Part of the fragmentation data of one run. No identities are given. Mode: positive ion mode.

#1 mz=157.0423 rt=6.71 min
TALL [> 30 %]: [119.0690, 120.0766, 157.0423]
MEDIUM [5–30 %]: [56.9651, 92.0577]

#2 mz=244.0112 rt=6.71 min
TALL [> 30 %]: [157.0423, 244.0113]
MEDIUM [5–30 %]: [156.0394, 161.0194, 203.0478]
SHORT [≤ 5 %]: [88.8633]

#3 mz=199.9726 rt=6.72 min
TALL [> 30 %]: [119.0732, 154.0420]
MEDIUM [5–30 %]: [118.0653, 137.0153]
SHORT [≤ 5 %]: [141.0103, 165.0101, 183.0215]

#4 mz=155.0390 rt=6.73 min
TALL [> 30 %]: [119.0688, 120.0766]
MEDIUM [5–30 %]: [72.9373, 92.0577, 113.9638]
SHORT [≤ 5 %]: [90.9479]

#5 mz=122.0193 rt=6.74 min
TALL [> 30 %]: [79.0180, 122.0194]
MEDIUM [5–30 %]: [56.9652, 78.9972, 88.0233, 97.0077, 99.0031]
SHORT [≤ 5 %]: [60.9867, 70.0127, 80.9928]

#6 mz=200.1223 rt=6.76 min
TALL [> 30 %]: [119.0732, 154.0420]
MEDIUM [5–30 %]: [118.0653]
SHORT [≤ 5 %]: [91.0544, 137.0154, 141.0105, 165.0105, 183.0213]

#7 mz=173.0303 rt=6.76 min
TALL [> 30 %]: [122.0195, 150.0143]
MEDIUM [5–30 %]: [80.9924, 99.0033, 104.0087, 132.0039]

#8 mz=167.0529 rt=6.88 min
TALL [> 30 %]: [84.9599]
MEDIUM [5–30 %]: [56.9652, 102.9705, 144.0370]
SHORT [≤ 5 %]: [125.9866, 135.0318]

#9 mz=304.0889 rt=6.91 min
TALL [> 30 %]: [253.0785, 271.0897, 281.0735]
MEDIUM [5–30 %]: [263.0616, 299.0844]
SHORT [≤ 5 %]: [59.8874, 70.9704, 235.0671]

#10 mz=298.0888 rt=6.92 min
TALL [> 30 %]: [257.0631, 275.0734]
MEDIUM [5–30 %]: [75.9890, 103.0680, 115.8825, 200.0401]

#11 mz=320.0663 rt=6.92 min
TALL [> 30 %]: [84.9599, 297.0510]
MEDIUM [5–30 %]: [56.9652, 102.9703, 279.0394, 315.0619]
SHORT [≤ 5 %]: [311.1024]

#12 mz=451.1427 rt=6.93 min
TALL [> 30 %]: [257.0629, 451.1437]
MEDIUM [5–30 %]: [122.0717, 200.0410, 275.0727]
SHORT [≤ 5 %]: [186.0623]

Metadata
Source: Camellia sinensis
Mass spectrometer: Thermo Q-Exactive Focus
Sample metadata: treatment: Liubao tea; time: 3 years storage; factory: Guangxi Wuzhou Maosheng Tea Industry Co. Ltd; material: dark tea leaves
Title: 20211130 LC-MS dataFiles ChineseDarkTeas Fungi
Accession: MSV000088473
